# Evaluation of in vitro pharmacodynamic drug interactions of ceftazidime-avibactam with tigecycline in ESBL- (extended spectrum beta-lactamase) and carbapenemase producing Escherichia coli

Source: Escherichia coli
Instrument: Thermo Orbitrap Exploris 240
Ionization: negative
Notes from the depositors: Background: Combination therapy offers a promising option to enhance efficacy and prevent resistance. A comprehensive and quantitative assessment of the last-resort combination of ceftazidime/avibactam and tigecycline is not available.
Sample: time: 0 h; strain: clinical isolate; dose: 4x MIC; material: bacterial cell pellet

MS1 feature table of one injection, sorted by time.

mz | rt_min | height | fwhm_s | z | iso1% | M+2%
107.0252 | 0.55 | 1.1e5 | 3 | - | - | -
134.0725 | 0.55 | 1.1e5 | 3 | - | - | -
66.0098 | 0.55 | 1.1e5 | 4 | - | - | -
213.0896 | 0.55 | 1.1e5 | 3 | - | - | -
95.0252 | 0.55 | 1.1e5 | 3 | - | - | -
175.0627 | 0.55 | 1.1e5 | 7 | - | - | -
104.0256 | 0.55 | 1.1e5 | 3 | - | - | -
161.0835 | 0.55 | 1.0e5 | 3 | - | - | -
225.0896 | 0.55 | 8.8e4 | 3 | - | - | -
200.0944 | 0.55 | 8.8e4 | 10 | - | - | -
189.0784 | 0.55 | 8.5e4 | 7 | - | - | -
177.0784 | 0.55 | 8.1e4 | 3 | - | - | -
81.0459 | 0.55 | 7.6e4 | 3 | - | - | -
184.0630 | 0.55 | 7.5e4 | 7 | - | - | -
108.0568 | 0.55 | 7.5e4 | 3 | - | - | -
162.0675 | 0.55 | 7.3e4 | 3 | - | - | -
183.0678 | 0.55 | 7.3e4 | 3 | - | - | -
194.9060 | 0.59 | 2.0e6 | 11 | - | - | -
73.0303 | 0.61 | 1.2e5 | 3 | - | - | -
131.0364 | 0.62 | 1.8e5 | 2 | - | - | -
90.0098 | 0.62 | 1.6e5 | 3 | - | - | -
66.0098 | 0.62 | 1.2e5 | 3 | - | - | -
148.0518 | 0.62 | 9.6e4 | 3 | - | - | -
83.0251 | 0.63 | 1.1e6 | 3 | - | - | -
60.0181 | 0.63 | 1.0e5 | 3 | - | - | -
134.0725 | 0.63 | 8.3e4 | 3 | - | - | -
61.0181 | 0.66 | 2.3e6 | 15 | - | - | -
70.8380 | 0.67 | 9.1e5 | 3 | - | - | -
683.5402 | 0.67 | 8.0e5 | 4 | 1 | 58 | -
167.8368 | 0.67 | 4.7e5 | 7 | - | - | -
705.5972 | 0.67 | 4.3e5 | 4 | 1 | 54 | -
70.9495 | 0.67 | 3.8e5 | 2 | - | - | -
653.5351 | 0.67 | 2.8e5 | 5 | 1 | 68 | -
726.5584 | 0.67 | 2.6e5 | 2 | - | - | -
673.5114 | 0.67 | 2.2e5 | 3 | 1 | 57 | -
599.5297 | 0.67 | 1.6e5 | 6 | - | - | -
661.4385 | 0.67 | 8.0e4 | 3 | - | - | -
165.0409 | 0.68 | 1.7e6 | 4 | - | - | -
727.5660 | 0.68 | 1.3e6 | 4 | 1 | 55 | 14
313.0785 | 0.68 | 1.3e6 | 7 | - | - | -
567.5104 | 0.68 | 1.1e6 | 4 | 1 | 31 | 17
569.4723 | 0.68 | 6.3e5 | 4 | 1 | 42 | -
651.6045 | 0.68 | 5.7e5 | 3 | 1 | 46 | 23
625.5047 | 0.68 | 5.5e5 | 4 | 1 | 53 | -
581.5262 | 0.68 | 5.4e5 | 4 | 1 | 37 | 16
701.5296 | 0.68 | 4.9e5 | 3 | 1 | 57 | -
609.5573 | 0.68 | 4.6e5 | 4 | 1 | 31 | 25
489.2777 | 0.68 | 4.2e5 | 6 | 1 | 34 | -
571.4970 | 0.68 | 4.1e5 | 4 | 1 | 35 | 31
85.0295 | 0.68 | 3.4e5 | 14 | - | - | -
66.1720 | 0.68 | 3.0e5 | 2 | - | - | -
314.0777 | 0.68 | 2.6e5 | 5 | - | - | -
297.0471 | 0.68 | 2.5e5 | 6 | - | - | -
477.4677 | 0.68 | 1.8e5 | 5 | - | - | -
352.3306 | 0.68 | 1.7e5 | 5 | - | - | -
166.0405 | 0.68 | 1.6e5 | 4 | - | - | -
597.4735 | 0.68 | 1.4e5 | 4 | - | - | -
680.5397 | 0.68 | 1.3e5 | 4 | - | - | -
521.5301 | 0.68 | 1.3e5 | 3 | - | - | -
597.5821 | 0.68 | 1.1e5 | 3 | - | - | -
601.5246 | 0.68 | 9.0e4 | 2 | - | - | -
83.0251 | 0.69 | 2.2e6 | 2 | - | - | -
493.4990 | 0.69 | 1.7e6 | 5 | 1 | 37 | 6
423.4211 | 0.69 | 1.4e6 | 6 | 1 | 32 | -
449.4366 | 0.69 | 1.3e6 | 5 | 1 | 36 | -
535.5458 | 0.69 | 1.2e6 | 4 | 1 | 41 | 8
465.4678 | 0.69 | 1.1e6 | 6 | 1 | 41 | -
491.4834 | 0.69 | 1.1e6 | 4 | 1 | 37 | -
109.0408 | 0.69 | 9.0e5 | 2 | - | - | -
507.5145 | 0.69 | 8.5e5 | 4 | 1 | 36 | -
107.0364 | 0.69 | 8.0e5 | 3 | - | - | -
91.0302 | 0.69 | 7.8e5 | 2 | - | - | -
577.5928 | 0.69 | 7.4e5 | 5 | 1 | 43 | -
396.2185 | 0.69 | 7.3e5 | 4 | 1 | 27 | -
533.5301 | 0.69 | 6.7e5 | 4 | 1 | 35 | 20
145.0521 | 0.69 | 6.6e5 | 3 | - | - | -
132.0568 | 0.69 | 6.5e5 | 3 | - | - | -
549.5614 | 0.69 | 6.2e5 | 4 | 1 | 37 | -
124.0517 | 0.69 | 6.0e5 | 3 | - | - | -
107.0445 | 0.69 | 6.0e5 | 3 | - | - | -
310.2753 | 0.69 | 5.6e5 | 4 | - | - | -
366.3381 | 0.69 | 5.5e5 | 4 | 1 | 27 | -
575.5768 | 0.69 | 4.8e5 | 4 | 1 | 39 | -
130.0412 | 0.69 | 4.8e5 | 5 | - | - | -
92.0254 | 0.69 | 4.8e5 | 3 | - | - | -
120.0568 | 0.69 | 4.6e5 | 3 | - | - | -
68.0142 | 0.69 | 4.5e5 | 2 | - | - | -
428.3747 | 0.69 | 4.4e5 | 5 | - | - | -
157.0521 | 0.69 | 4.3e5 | 5 | - | - | -
133.0521 | 0.69 | 4.2e5 | 4 | - | - | -
651.5197 | 0.69 | 4.2e5 | 4 | 1 | 52 | -
118.0412 | 0.69 | 3.9e5 | 2 | - | - | -
619.6394 | 0.69 | 3.7e5 | 4 | 1 | 53 | -
159.0677 | 0.69 | 3.5e5 | 4 | - | - | -
598.5163 | 0.69 | 3.3e5 | 5 | - | - | -
65.9986 | 0.69 | 3.2e5 | 2 | - | - | -
171.0678 | 0.69 | 3.2e5 | 7 | - | - | -
351.2333 | 0.69 | 3.1e5 | 3 | - | - | -
67.0302 | 0.69 | 3.0e5 | 2 | - | - | -
435.4209 | 0.69 | 3.0e5 | 5 | 1 | 45 | -
507.4783 | 0.69 | 3.0e5 | 5 | 1 | 38 | -
471.4420 | 0.69 | 2.8e5 | 4 | - | - | -
617.6237 | 0.69 | 2.8e5 | 4 | - | - | -
136.0518 | 0.69 | 2.6e5 | 2 | - | - | -
147.0678 | 0.69 | 2.6e5 | 4 | - | - | -
105.0459 | 0.69 | 2.5e5 | 4 | - | - | -
626.5474 | 0.69 | 2.4e5 | 4 | - | - | -
485.4211 | 0.69 | 2.3e5 | 4 | - | - | -
150.0674 | 0.69 | 2.3e5 | 4 | - | - | -
539.4792 | 0.69 | 2.3e5 | 4 | - | - | -
463.4522 | 0.69 | 2.2e5 | 3 | 1 | 40 | -
479.4836 | 0.69 | 2.1e5 | 5 | - | - | -
97.0408 | 0.69 | 2.1e5 | 3 | - | - | -
555.5358 | 0.69 | 2.0e5 | 4 | - | - | -
121.0521 | 0.69 | 2.0e5 | 4 | - | - | -
91.0221 | 0.69 | 2.0e5 | 4 | - | - | -
679.5506 | 0.69 | 1.9e5 | 4 | - | - | -
513.4890 | 0.69 | 1.9e5 | 3 | - | - | -
443.2474 | 0.69 | 1.9e5 | 4 | - | - | -
167.0378 | 0.69 | 1.9e5 | 3 | - | - | -
313.2862 | 0.69 | 1.8e5 | 3 | - | - | -
519.5145 | 0.69 | 1.7e5 | 3 | - | - | -
173.0834 | 0.69 | 1.7e5 | 4 | - | - | -
549.5251 | 0.69 | 1.6e5 | 6 | - | - | -
471.4055 | 0.69 | 1.6e5 | 3 | - | - | -
107.0251 | 0.69 | 1.6e5 | 3 | - | - | -
483.4055 | 0.69 | 1.5e5 | 3 | - | - | -
441.3952 | 0.69 | 1.5e5 | 5 | - | - | -
122.0361 | 0.69 | 1.5e5 | 4 | - | - | -
426.3590 | 0.69 | 1.4e5 | 4 | - | - | -
212.0942 | 0.69 | 1.4e5 | 4 | - | - | -
527.4682 | 0.69 | 1.3e5 | 4 | - | - | -
485.4577 | 0.69 | 1.3e5 | 4 | - | - | -
591.5717 | 0.69 | 1.3e5 | 3 | - | - | -
599.4894 | 0.69 | 1.2e5 | 4 | - | - | -
433.1407 | 0.69 | 1.2e5 | 3 | - | - | -
396.3485 | 0.69 | 1.2e5 | 4 | - | - | -
513.4526 | 0.69 | 1.0e5 | 2 | - | - | -
527.5045 | 0.69 | 1.0e5 | 4 | - | - | -
525.4524 | 0.69 | 9.4e4 | 3 | - | - | -
328.2857 | 0.69 | 9.3e4 | 2 | - | - | -
541.4478 | 0.69 | 8.5e4 | 3 | - | - | -
381.3742 | 0.70 | 2.2e6 | 6 | 1 | 25 | -
421.2269 | 0.70 | 2.1e6 | 6 | - | - | -
250.1449 | 0.70 | 1.5e6 | 4 | 1 | 17 | -
419.2303 | 0.70 | 1.1e6 | 7 | 1 | 23 | -
403.2352 | 0.70 | 4.4e5 | 7 | - | - | -
423.3847 | 0.70 | 4.0e5 | 8 | - | - | -
393.3743 | 0.70 | 3.8e5 | 6 | 1 | 40 | -
379.3586 | 0.70 | 3.6e5 | 8 | 1 | 40 | -
591.6085 | 0.70 | 3.6e5 | 4 | 1 | 46 | -
437.4366 | 0.70 | 3.5e5 | 4 | - | - | -
401.3278 | 0.70 | 3.4e5 | 5 | - | - | -
465.4313 | 0.70 | 3.2e5 | 6 | - | - | -
186.0786 | 0.70 | 3.1e5 | 4 | - | - | -
233.1912 | 0.70 | 2.9e5 | 7 | - | - | -
386.3279 | 0.70 | 2.5e5 | 4 | - | - | -
661.6861 | 0.70 | 2.3e5 | 5 | - | - | -
163.0625 | 0.70 | 2.2e5 | 3 | - | - | -
359.3169 | 0.70 | 2.2e5 | 4 | - | - | -
429.3952 | 0.70 | 2.1e5 | 4 | - | - | -
443.3744 | 0.70 | 2.1e5 | 4 | - | - | -
442.3902 | 0.70 | 2.0e5 | 5 | - | - | -
357.3014 | 0.70 | 2.0e5 | 4 | - | - | -
441.3590 | 0.70 | 1.9e5 | 3 | - | - | -
315.0754 | 0.70 | 1.8e5 | 4 | - | - | -
412.3799 | 0.70 | 1.7e5 | 4 | - | - | -
395.2631 | 0.70 | 1.6e5 | 4 | - | - | -
505.4989 | 0.70 | 1.6e5 | 4 | - | - | -
427.3432 | 0.70 | 1.5e5 | 4 | - | - | -
459.3695 | 0.70 | 1.4e5 | 4 | - | - | -
443.4109 | 0.70 | 1.4e5 | 4 | - | - | -
501.4167 | 0.70 | 1.3e5 | 2 | - | - | -
543.4640 | 0.70 | 1.3e5 | 4 | - | - | -
144.0568 | 0.70 | 1.2e5 | 4 | - | - | -
198.0786 | 0.70 | 1.2e5 | 7 | - | - | -
389.2736 | 0.70 | 1.1e5 | 5 | - | - | -
282.2437 | 0.70 | 1.1e5 | 2 | - | - | -
499.4001 | 0.70 | 1.1e5 | 3 | - | - | -
220.1467 | 0.70 | 1.0e5 | 3 | - | - | -
351.3271 | 0.71 | 6.3e5 | 5 | - | - | -
317.1395 | 0.71 | 5.3e5 | 5 | - | - | -
395.3898 | 0.71 | 4.8e5 | 6 | 1 | 42 | -
406.2353 | 0.71 | 4.5e5 | 4 | - | - | -
415.3069 | 0.71 | 3.7e5 | 4 | - | - | -
242.1762 | 0.71 | 2.3e5 | 5 | - | - | -
633.6548 | 0.71 | 1.9e5 | 4 | - | - | -
219.1754 | 0.71 | 1.9e5 | 4 | - | - | -
247.1704 | 0.71 | 1.7e5 | 4 | - | - | -
387.3487 | 0.71 | 1.7e5 | 4 | - | - | -
403.3432 | 0.71 | 1.7e5 | 4 | - | - | -
417.3590 | 0.71 | 1.5e5 | 4 | - | - | -
399.3118 | 0.71 | 1.5e5 | 4 | - | - | -
429.3588 | 0.71 | 1.3e5 | 3 | - | - | -
343.3220 | 0.71 | 1.2e5 | 4 | - | - | -
387.3122 | 0.71 | 1.2e5 | 3 | - | - | -
497.4214 | 0.71 | 1.1e5 | 3 | - | - | -
479.4471 | 0.71 | 1.0e5 | 3 | - | - | -
420.2507 | 0.72 | 9.4e5 | 4 | 1 | 27 | -
417.3227 | 0.72 | 8.8e5 | 5 | 1 | 31 | -
